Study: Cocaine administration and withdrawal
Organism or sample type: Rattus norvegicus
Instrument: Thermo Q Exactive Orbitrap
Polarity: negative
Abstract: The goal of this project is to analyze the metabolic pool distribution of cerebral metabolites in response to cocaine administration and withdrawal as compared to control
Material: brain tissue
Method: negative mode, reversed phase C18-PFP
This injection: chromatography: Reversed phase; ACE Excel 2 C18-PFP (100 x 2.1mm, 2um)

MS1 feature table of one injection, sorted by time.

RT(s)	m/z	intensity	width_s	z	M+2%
40	93.0	5.8e4	2	-	-
40	403.0	5.3e4	3	-	-
40	232.1	4.6e4	2	-	-
40	285.0	4.4e4	2	-	-
40	149.1	4.4e4	2	-	-
40	364.1	4.0e4	3	-	-
40	123.1	4.0e4	2	-	-
40	340.0	3.9e4	2	-	-
41	344.1	2.6e5	2	1	23
41	164.1	2.0e5	2	-	-
41	351.1	1.9e5	2	-	-
41	396.9	1.1e5	2	1	-
41	222.1	4.4e4	4	-	-
41	128.0	3.6e5	2	-	-
41	308.2	2.4e5	2	1	-
41	87.0	1.7e5	2	-	-
41	315.1	1.4e5	2	-	-
41	376.1	9.5e4	2	-	-
41	354.0	6.4e4	2	-	-
41	266.9	5.8e4	5	-	-
41	385.0	5.7e4	2	1	-
41	353.1	5.6e4	2	-	-
42	347.0	1.0e5	2	1	-
42	349.1	5.1e4	2	-	-
42	379.0	5.1e4	2	-	-
42	251.0	4.6e4	5	-	-
42	167.0	4.2e6	2	1	1
42	173.1	2.0e5	4	1	-
42	357.1	1.9e5	2	-	-
42	540.5	8.0e4	2	-	-
42	708.3	6.8e4	2	1	-
42	547.0	5.9e4	3	-	-
42	524.7	5.9e4	2	-	-
42	374.0	5.1e4	4	-	-
42	714.7	4.3e4	3	1	-
42	335.0	1.7e6	2	1	2
42	888.8	4.8e4	2	1	21
42	502.6	4.0e4	2	-	-
43	91.0	2.2e6	2	1	-
43	321.9	4.7e4	2	-	-
43	669.9	4.0e4	2	-	-
43	340.9	5.7e5	3	1	-
43	135.0	5.5e5	2	1	5
43	509.0	4.5e5	2	1	7
43	154.0	4.2e5	3	1	-
43	515.2	1.3e5	3	1	-
43	183.1	5.8e4	2	-	-
44	683.0	2.4e5	2	1	8
44	496.1	1.9e5	2	1	4
44	221.1	4.3e4	3	-	-
44	114.0	4.9e5	2	1	-
44	387.0	4.7e4	4	-	-
44	166.0	9.6e4	2	-	-
44	845.0	4.9e4	2	1	16
44	658.1	4.0e4	6	1	-
47	408.0	5.1e4	3	1	-
47	507.0	1.0e5	2	1	-
48	253.1	1.1e6	3	1	3
48	427.2	6.4e4	2	1	8
48	503.1	2.0e6	2	1	4
48	677.1	1.5e5	2	1	10
48	549.0	7.7e4	2	1	-
48	341.0	7.4e4	2	1	4
49	389.1	7.7e4	2	1	4
50	266.0	1.0e5	2	1	4
51	116.0	4.6e5	2	1	1
51	222.0	4.1e4	2	1	-
51	179.0	1.3e5	2	1	-
51	665.0	7.9e5	2	1	7
52	304.0	1.2e5	2	1	7
52	151.0	1.3e5	2	1	-
52	382.2	6.0e4	2	1	-
52	817.0	6.0e4	2	1	11
52	235.1	4.1e4	2	-	-
54	415.2	1.7e5	3	1	4
56	862.1	2.5e5	2	1	13
56	196.0	7.7e5	2	1	1
56	393.0	2.1e5	2	1	5
57	283.1	1.0e5	2	1	3
57	201.1	5.0e4	4	1	-
58	305.0	4.9e4	2	1	4
59	181.0	1.5e5	2	1	-
60	192.0	3.2e5	2	1	2
60	148.1	1.1e5	5	1	-
60	147.1	4.4e4	2	-	-
62	827.1	1.2e6	5	1	10
62	349.2	4.2e4	2	1	7
62	151.0	6.4e5	2	1	5
62	979.0	1.5e5	2	1	15
62	357.1	6.6e4	4	1	-
63	405.1	5.0e4	2	1	11
65	122.0	5.2e4	2	1	-
71	989.2	1.6e6	2	1	12
71	494.2	5.5e4	2	1	-
72	180.0	2.3e5	3	1	2
72	168.0	7.4e4	2	-	-
75	446.9	4.7e4	3	1	5
75	223.0	3.5e5	3	1	2
76	242.1	7.2e4	3	-	-
80	236.1	6.2e4	2	1	-
80	130.1	2.8e5	2	1	1
80	737.3	1.1e5	2	1	4
81	344.1	4.0e4	2	1	6
81	818.4	3.3e5	2	1	4
81	278.1	2.9e5	2	1	3
81	557.0	1.9e5	2	1	7
82	899.4	3.8e5	2	1	-
82	266.1	6.0e4	2	1	-
82	980.5	3.0e5	2	1	5
82	318.1	1.1e5	2	1	8
83	521.9	1.7e5	1	1	4
83	486.4	5.6e4	3	-	-
83	438.1	3.9e4	2	1	-
83	243.0	1.3e6	2	1	2
83	133.1	7.8e5	2	1	-
83	487.0	4.7e5	2	1	5
83	111.0	3.4e5	2	-	-
83	377.1	5.8e4	2	1	-
83	289.0	4.2e4	2	1	5
84	130.0	3.4e5	2	1	-
84	393.1	6.7e4	2	1	10
84	386.1	4.6e4	2	1	-
84	463.8	4.3e4	2	1	5
84	220.1	6.3e4	2	1	-
85	462.1	7.1e4	2	1	-
86	218.1	1.1e6	2	1	-
86	437.0	2.7e5	2	1	4
86	257.1	4.3e4	2	1	-
86	232.1	4.2e4	2	1	8
87	384.1	9.5e4	2	1	-
88	247.1	1.2e5	2	1	7
88	243.2	4.0e4	2	1	6
89	443.2	2.1e5	2	1	6
89	314.1	5.6e4	2	1	5
89	283.2	4.5e4	2	1	10
92	405.1	2.3e5	2	1	3
92	673.1	1.4e5	1	1	8
92	267.1	3.8e6	2	1	2
92	535.0	7.1e5	2	1	5
92	802.8	4.6e5	2	1	9
92	275.1	1.7e5	2	1	5
92	802.0	5.1e4	2	-	-
93	208.0	7.1e4	2	1	6
93	697.0	1.3e5	2	1	9
94	429.2	1.8e5	2	1	4
94	380.2	1.5e5	2	1	4
95	282.1	1.1e6	2	1	4
95	565.1	1.1e5	2	1	-
95	848.0	1.0e5	3	1	14
96	412.2	8.0e4	2	1	10
96	203.0	5.3e4	2	1	-
97	251.1	5.7e4	2	-	-
98	344.0	7.0e4	2	1	-
98	274.2	4.2e4	2	1	-
99	157.0	4.6e4	2	1	-
100	933.4	1.2e5	2	1	14
101	369.1	1.1e5	2	1	9
102	238.1	1.7e5	2	1	3
104	362.2	4.8e4	2	1	-
105	416.2	1.1e5	2	1	8
105	279.1	5.1e4	2	1	-
105	267.1	1.9e5	2	1	7
105	535.0	4.8e4	2	1	12
106	426.2	6.0e4	2	1	-
106	313.1	4.7e4	2	-	-
107	585.0	4.7e5	2	1	7
107	292.1	4.4e5	2	1	2
107	369.2	1.3e5	2	1	4
107	207.1	9.3e4	2	-	-
108	395.1	6.1e4	1	1	13
109	233.0	5.9e5	2	1	6
109	243.1	4.5e4	2	1	-
110	296.2	6.8e4	2	1	-
110	364.2	4.6e4	2	1	11
112	352.1	7.6e4	2	1	7
112	411.1	5.7e4	2	1	13
113	499.2	1.4e5	2	1	10
113	453.2	9.1e4	2	1	5
114	172.1	1.2e6	2	1	1
114	345.1	5.0e4	2	1	5
114	171.2	5.6e4	3	-	-
115	311.1	4.1e4	2	1	9
115	369.2	4.4e4	2	1	11
116	164.0	5.4e5	2	1	1
116	368.2	9.1e4	2	-	-
116	274.1	3.0e5	2	1	7
117	217.0	1.2e5	2	1	9
117	222.0	4.6e5	2	1	2
117	178.1	8.1e4	2	1	4
118	445.0	8.2e4	1	1	-
118	489.1	4.9e4	1	1	-
118	266.0	4.2e4	2	-	-
120	345.1	5.3e4	2	1	10
122	173.0	8.3e4	2	1	28
123	235.1	7.1e4	2	1	-
123	518.3	3.0e5	2	1	6
123	258.1	1.5e5	2	1	-
123	777.1	6.4e4	2	1	16
126	188.0	2.5e5	2	1	-
126	326.1	1.6e5	2	1	6
126	515.0	6.7e4	2	1	8
126	363.1	7.9e4	2	1	-
128	683.0	8.5e4	2	1	9
128	875.0	8.1e4	2	-	-
128	518.3	5.5e4	3	1	-
128	356.2	2.3e6	2	1	3
128	712.9	1.2e6	2	1	11
128	721.7	4.4e4	2	-	-
128	744.0	4.3e4	2	1	-
129	208.1	3.0e6	2	1	2
129	564.9	8.1e5	2	1	7
129	395.2	6.1e4	2	1	13
129	751.9	4.4e4	2	1	17
129	194.2	4.1e4	2	-	-
129	417.2	6.1e5	2	1	8
129	207.2	2.7e5	3	-	-
129	416.3	2.4e5	2	-	-
129	573.9	1.7e5	2	1	7
129	723.0	5.4e4	2	1	-
129	439.3	4.4e4	2	1	-
129	365.1	3.9e5	2	1	5
129	731.2	4.2e4	2	1	22
129	573.0	4.0e4	2	-	-
130	412.0	3.6e5	2	1	5
130	568.8	1.7e5	2	1	11
130	559.8	6.5e4	2	1	-
130	411.0	6.1e4	2	-	-
130	434.3	4.2e4	2	1	-
130	549.2	4.0e4	2	1	-
130	203.1	2.3e6	2	1	1
130	407.0	7.6e5	2	1	4
130	544.1	2.2e5	2	1	8
130	500.4	6.7e4	2	1	-
130	272.1	1.2e5	2	1	4
130	429.2	1.1e5	2	1	6
130	427.2	9.3e4	2	1	-
130	633.3	6.5e4	2	1	-
131	222.0	6.3e4	2	1	-
131	350.2	5.0e4	2	1	-
133	356.1	1.9e5	2	1	-
136	249.1	2.2e5	2	1	3
136	499.0	6.5e4	2	1	6
136	176.1	4.5e4	3	1	-
137	423.2	6.3e4	2	1	13
138	194.0	7.3e5	2	1	1
138	388.9	6.8e4	2	1	-
141	122.0	4.1e4	2	1	-
143	389.1	8.0e4	2	1	8
144	269.1	5.6e4	3	1	-
146	231.1	1.2e5	2	1	4
150	380.1	9.7e4	2	1	6
154	309.1	9.2e4	2	1	7
156	414.2	6.9e4	4	1	-
158	389.2	6.1e5	2	1	8
158	194.1	5.6e4	2	1	-
159	225.2	5.4e4	21	1	-
163	446.2	1.5e5	2	1	8
163	814.9	4.1e4	2	1	11
164	414.1	9.2e5	2	1	4
164	828.9	1.9e5	2	1	15
164	187.0	9.3e4	2	1	6
166	400.2	9.5e4	2	1	6
168	265.1	5.2e4	2	1	-
170	739.2	4.9e4	2	1	7
173	419.1	1.2e5	3	1	-
173	620.2	4.6e4	2	1	-
173	198.0	4.2e6	2	1	-
173	200.0	1.3e6	2	1	1
173	396.9	9.8e5	2	1	-
173	398.9	5.9e5	2	1	21
173	396.2	1.4e5	2	-	-
173	821.0	1.1e5	2	1	-
173	818.9	1.0e5	2	1	-
173	421.1	7.1e4	2	1	28
173	823.0	5.8e4	2	1	-
174	471.1	1.8e5	2	1	7
174	302.2	4.0e4	2	1	10
175	736.0	7.8e4	2	1	-
175	443.9	4.5e4	2	1	-
175	537.1	8.8e4	2	1	15
175	898.0	7.7e4	2	1	-
175	900.1	3.9e4	2	1	-
175	245.1	3.7e5	2	1	2
175	605.9	1.8e5	2	1	-
175	491.1	5.6e4	2	1	-
175	783.3	4.1e4	3	1	21
176	360.1	5.6e5	4	1	-
176	721.0	2.9e5	4	1	-
176	723.0	2.0e5	3	1	27
176	362.1	2.0e5	4	1	3
176	743.2	4.9e4	4	1	-
177	745.2	3.9e4	4	1	-
179	735.9	8.3e4	2	1	-
180	255.1	6.5e5	2	1	2
180	750.9	2.4e5	2	1	23
180	375.2	5.7e4	2	1	28
181	528.3	9.7e4	2	1	-
181	726.1	8.1e4	2	1	15
181	350.1	1.5e5	2	1	7
181	471.2	4.0e4	2	1	13
184	265.1	1.1e6	2	1	6
184	530.9	3.0e5	2	1	15
185	558.7	4.7e4	2	-	-
185	293.1	1.5e5	2	1	9
187	484.8	1.8e5	2	-	-
187	488.8	1.7e5	2	1	5
187	486.1	1.2e5	2	-	-
187	226.1	1.0e5	2	1	-
187	228.1	3.9e4	2	-	-
187	242.0	8.7e5	2	1	-
187	244.0	7.7e5	2	1	1
187	486.8	2.5e5	2	1	-
187	509.0	8.3e4	3	1	-
187	507.0	4.9e4	2	1	-
187	511.0	4.3e4	2	1	-
188	528.3	2.1e5	2	1	5
196	337.1	1.4e5	2	1	4
206	935.2	6.4e4	3	-	-
207	895.2	4.2e5	3	1	-
207	596.5	6.4e4	3	1	-
207	936.4	4.7e4	3	-	-
209	329.2	5.5e4	2	1	-
211	723.3	1.9e5	2	-	-
211	578.6	4.9e4	3	1	-
212	964.6	5.9e4	2	1	-
212	774.1	7.1e4	3	-	-
215	748.1	6.0e4	3	-	-
216	451.4	1.1e5	2	1	3
216	513.2	8.6e4	2	1	9
216	798.8	4.6e4	2	1	-
221	915.6	4.2e4	3	-	-
222	933.7	3.9e4	3	1	-
223	726.7	5.0e4	2	-	-
225	257.2	4.7e4	2	1	-
225	997.8	4.1e4	3	1	-
228	969.3	4.5e4	2	1	7
229	869.5	6.2e4	3	1	14
229	615.0	7.3e4	2	-	-
230	457.2	8.7e4	2	1	13
231	665.6	3.9e4	3	-	-
232	987.7	6.5e4	2	1	-
235	796.1	1.1e5	3	-	-
235	597.0	1.7e5	2	1	2
236	647.7	4.1e4	2	1	-
238	980.9	8.6e4	3	1	6
238	680.3	6.1e4	3	1	-
242	766.4	4.4e4	2	1	-
244	158.2	2.7e6	2	1	1
244	157.3	4.2e5	2	-	-
244	355.1	6.9e4	2	1	8
244	156.3	6.9e4	2	-	-
247	487.3	8.4e5	2	1	5
247	243.2	2.2e5	2	1	-
247	509.3	1.2e5	3	1	8
247	975.4	8.8e4	2	1	18
247	997.4	6.9e4	2	1	19
247	444.3	4.4e4	2	1	-
248	283.2	1.8e5	2	1	3
248	594.3	4.2e4	2	1	12
250	444.3	1.1e5	2	1	-
251	393.3	8.8e4	2	1	9
253	446.3	4.9e4	2	1	9
256	395.3	5.5e4	2	1	9
258	549.4	3.9e4	2	1	9
264	307.2	4.0e4	2	1	-
264	285.2	4.2e5	2	1	2
264	142.2	4.8e4	2	-	-
268	309.2	8.9e4	2	1	-
268	471.3	6.9e4	2	1	-
268	444.3	6.0e4	2	1	11
271	471.3	1.1e5	2	1	7
271	493.3	4.1e4	2	1	14
272	333.2	1.3e5	2	1	-
276	157.1	6.1e4	2	1	-
277	335.2	9.9e4	2	1	10
279	293.2	5.1e5	2	1	3
279	377.0	4.9e4	3	1	-
280	311.3	8.7e5	2	1	3
280	333.2	8.1e4	2	1	-
280	155.2	8.1e4	2	-	-
281	243.1	2.0e5	2	1	3
281	305.1	6.8e4	2	1	-
283	335.3	4.4e4	2	1	11
284	422.3	5.9e4	2	1	-
287	320.2	4.1e4	2	1	-
289	380.0	1.2e5	2	1	-
289	382.0	7.5e4	2	1	21
289	374.3	5.3e4	2	1	-
289	422.3	1.2e5	2	1	9
290	406.3	1.2e5	2	1	4
291	999.8	4.5e4	2	-	-
292	313.3	3.9e5	2	1	4
292	541.3	1.1e5	2	1	10
292	277.2	6.4e4	2	1	-
293	361.3	7.4e4	2	1	6
294	394.3	1.2e5	2	1	9
294	397.3	4.2e4	2	1	-
294	190.2	6.4e6	2	1	1
294	189.4	1.5e6	2	-	-
294	188.4	1.8e5	2	-	-
